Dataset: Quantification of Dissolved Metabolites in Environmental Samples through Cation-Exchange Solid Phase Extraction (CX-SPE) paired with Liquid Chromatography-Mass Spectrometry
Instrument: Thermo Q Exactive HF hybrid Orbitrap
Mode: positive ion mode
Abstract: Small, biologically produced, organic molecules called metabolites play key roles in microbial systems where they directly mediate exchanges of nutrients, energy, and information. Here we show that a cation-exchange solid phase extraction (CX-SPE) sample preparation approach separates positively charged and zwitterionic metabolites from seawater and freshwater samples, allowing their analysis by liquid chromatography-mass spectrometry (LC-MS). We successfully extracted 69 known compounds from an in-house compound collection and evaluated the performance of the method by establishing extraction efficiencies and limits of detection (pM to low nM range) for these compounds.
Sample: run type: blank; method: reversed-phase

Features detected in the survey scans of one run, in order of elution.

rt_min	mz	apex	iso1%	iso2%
6.96	179.991	1.7e5	-	-
6.96	199.181	1.1e5	-	-
6.97	113.036	1.4e5	-	-
6.97	163.003	2.3e5	-	-
6.97	168.010	1.1e5	-	-
6.97	232.978	1.0e5	-	-
6.98	155.994	1.2e5	-	-
6.98	177.010	1.1e5	-	-
6.99	132.102	9.5e4	-	-
7.01	143.060	1.3e5	-	-
7.01	192.138	5.4e5	-	-
7.02	222.548	2.2e5	-	-
7.02	209.008	2.1e5	-	-
7.02	292.986	1.3e5	-	-
7.02	143.485	1.3e5	-	-
7.02	195.138	1.2e5	-	-
7.02	111.021	4.3e5	-	-
7.02	142.949	2.5e5	-	-
7.02	143.129	2.3e5	-	-
7.02	157.898	1.9e5	-	-
7.02	258.207	1.3e5	-	-
7.02	155.993	1.2e5	-	-
7.02	198.881	1.0e5	-	-
7.03	124.041	1.5e5	-	-
7.03	350.176	1.2e5	-	-
7.03	299.092	9.7e4	-	-
7.03	110.061	9.7e4	-	-
7.03	188.564	3.7e5	-	-
7.03	213.149	1.7e5	-	-
7.04	143.485	9.8e4	-	-
7.05	295.972	1.0e5	-	-
7.05	160.023	9.9e4	-	-
7.05	163.075	3.0e5	-	-
7.05	239.128	2.6e5	-	-
7.05	216.097	1.9e5	-	-
7.05	109.102	1.3e5	-	-
7.05	309.948	1.0e5	-	-
7.05	130.533	9.6e4	-	-
7.06	261.110	2.3e5	30	-
7.06	143.011	2.1e5	-	-
7.06	155.107	1.1e5	-	-
7.06	309.092	9.7e4	-	-
7.06	233.111	2.5e5	-	-
7.06	209.008	2.4e5	-	-
7.06	284.186	1.9e5	-	-
7.07	438.084	3.9e5	25	-
7.07	230.096	1.3e5	-	-
7.07	143.011	2.6e5	-	-
7.08	256.046	1.8e5	-	-
7.08	159.527	1.1e5	-	-
7.09	236.996	2.8e5	-	-
7.10	188.564	3.2e5	-	-
7.10	204.009	1.4e5	-	-
7.10	163.003	2.6e5	-	-
7.10	209.008	2.1e5	-	-
7.11	222.548	2.1e5	-	-
7.12	143.485	1.4e5	-	-
7.12	211.989	9.4e4	-	-
7.13	110.522	3.6e5	-	-
7.13	163.003	2.3e5	-	-
7.13	361.119	1.6e5	-	-
7.13	159.527	1.0e5	-	-
7.14	125.038	2.1e5	-	-
7.14	274.084	5.9e5	12	-
7.14	111.021	4.9e5	-	-
7.14	264.991	2.9e5	-	-
7.15	188.563	3.3e5	-	-
7.15	159.081	1.8e5	-	-
7.15	298.084	1.4e5	-	-
7.15	143.060	1.1e5	-	-
7.15	247.501	1.0e5	-	-
7.16	260.114	1.0e5	-	-
7.17	163.003	2.3e5	-	-
7.17	123.545	1.1e5	-	-
7.17	101.985	1.6e5	-	-
7.17	143.485	1.1e5	-	-
7.17	193.495	1.1e5	-	-
7.19	152.017	1.2e5	-	-
7.19	160.031	1.1e5	-	-
7.20	336.160	2.2e5	-	-
7.20	143.485	1.2e5	-	-
7.20	338.218	9.6e4	-	-
7.20	143.011	2.5e5	-	-
7.20	145.170	1.1e5	-	-
7.21	229.086	1.7e5	-	-
7.22	282.128	1.5e5	-	-
7.22	212.165	2.3e5	-	-
7.22	230.175	1.6e5	-	-
7.22	141.516	1.1e5	-	-
7.23	194.509	4.9e5	-	-
7.23	171.985	1.0e5	-	-
7.24	177.091	2.9e5	-	-
7.24	364.191	1.5e5	-	-
7.24	222.548	2.3e5	-	-
7.24	142.951	9.5e4	-	-
7.25	134.039	1.0e5	-	-
7.26	142.034	1.4e5	-	-
7.27	245.490	1.0e5	-	-
7.27	265.992	9.8e4	-	-
7.28	142.949	2.4e5	-	-
7.28	209.008	1.9e5	-	-
7.28	157.898	1.8e5	-	-
7.28	198.881	1.0e5	-	-
7.30	188.564	3.7e5	-	-
7.30	143.129	2.0e5	-	-
7.31	132.012	2.6e5	-	-
7.31	320.165	1.9e5	-	-
7.31	94.546	1.3e5	-	-
7.31	366.099	1.4e5	-	-
7.31	143.485	1.2e5	-	-
7.32	223.064	2.6e5	-	-
7.32	311.038	1.1e5	-	-
7.33	111.021	4.7e5	-	-
7.33	185.982	2.6e5	-	-
7.33	209.077	1.0e5	-	-
7.33	347.086	1.0e5	-	-
7.33	390.038	9.4e4	-	-
7.34	163.003	2.3e5	-	-
7.34	155.994	1.6e5	-	-
7.34	216.097	1.6e5	-	-
7.34	389.114	1.0e5	-	-
7.34	161.050	5.0e5	-	-
7.34	312.196	1.1e5	-	-
7.35	204.009	1.2e5	-	-
7.35	247.501	9.5e4	-	-
7.35	201.034	6.3e5	-	-
7.35	222.549	2.3e5	-	-
7.35	216.020	1.7e5	-	-
7.35	341.933	9.4e4	-	-
7.36	139.112	1.3e5	-	-
7.36	275.967	1.6e5	-	-
7.36	213.082	1.0e5	-	-
7.36	94.547	9.9e4	-	-
7.38	209.008	1.8e5	-	-
7.38	142.949	1.2e5	-	-
7.38	111.537	9.7e4	-	-
7.39	143.011	2.6e5	-	-
7.39	192.498	2.5e5	-	-
7.39	218.154	1.6e5	-	-
7.40	143.130	1.6e5	-	-
7.40	183.138	9.9e4	-	-
7.41	199.566	1.1e5	-	-
7.41	171.985	1.0e5	-	-
7.42	209.008	2.1e5	-	-
7.42	183.989	1.1e5	-	-
7.43	123.545	1.2e5	-	-
7.43	163.003	2.2e5	-	-
7.43	167.549	1.6e5	-	-
7.44	188.564	3.9e5	-	-
7.44	350.176	1.9e5	26	-
7.44	227.961	1.1e5	-	-
7.46	163.003	2.3e5	-	-
7.46	143.485	1.1e5	-	-
7.47	222.550	2.1e5	-	-
7.47	220.079	1.1e5	-	-
7.47	238.974	9.7e4	-	-
7.48	149.024	3.0e5	-	-
7.49	109.522	1.2e5	-	-
7.49	223.097	9.4e4	-	-
7.50	143.011	2.1e5	-	-
7.50	143.485	1.1e5	-	-
7.50	216.097	1.6e5	-	-
7.50	124.041	1.5e5	-	-
7.50	143.060	1.1e5	-	-
7.50	109.042	9.9e4	-	-
7.51	181.090	9.5e4	-	-
7.52	286.157	2.9e5	-	-
7.53	142.034	1.2e5	-	-
7.54	334.180	9.4e4	-	-
7.54	331.133	3.0e5	27	-
7.54	384.181	9.9e4	-	-
7.55	256.113	1.9e5	-	-
7.56	222.551	2.2e5	-	-
7.56	177.091	9.5e4	-	-
7.56	146.039	5.6e5	-	-
7.56	124.042	1.5e5	-	-
7.56	229.969	9.7e4	-	-
7.57	111.021	5.4e5	-	-
7.57	188.564	3.5e5	-	-
7.57	297.139	2.1e5	-	-
7.57	353.056	1.1e5	-	-
7.57	143.012	1.8e5	-	-
7.58	151.035	6.2e5	-	-
7.58	141.516	1.1e5	-	-
7.58	143.060	1.0e5	-	-
7.59	246.243	4.9e5	20	-
7.59	364.191	1.2e5	-	-
7.60	153.033	1.1e5	-	-
7.60	199.180	1.0e5	-	-
7.60	209.008	2.7e5	-	-
7.60	183.989	1.0e5	-	-
7.60	159.527	1.0e5	-	-
7.61	203.491	9.9e4	-	-
7.61	156.984	1.9e5	-	-
7.61	142.034	1.2e5	-	-
7.61	124.043	1.2e5	-	-
7.62	110.522	4.1e5	-	-
7.64	111.537	1.2e5	-	-
7.64	214.180	1.4e5	-	-
7.65	198.185	1.3e5	-	-
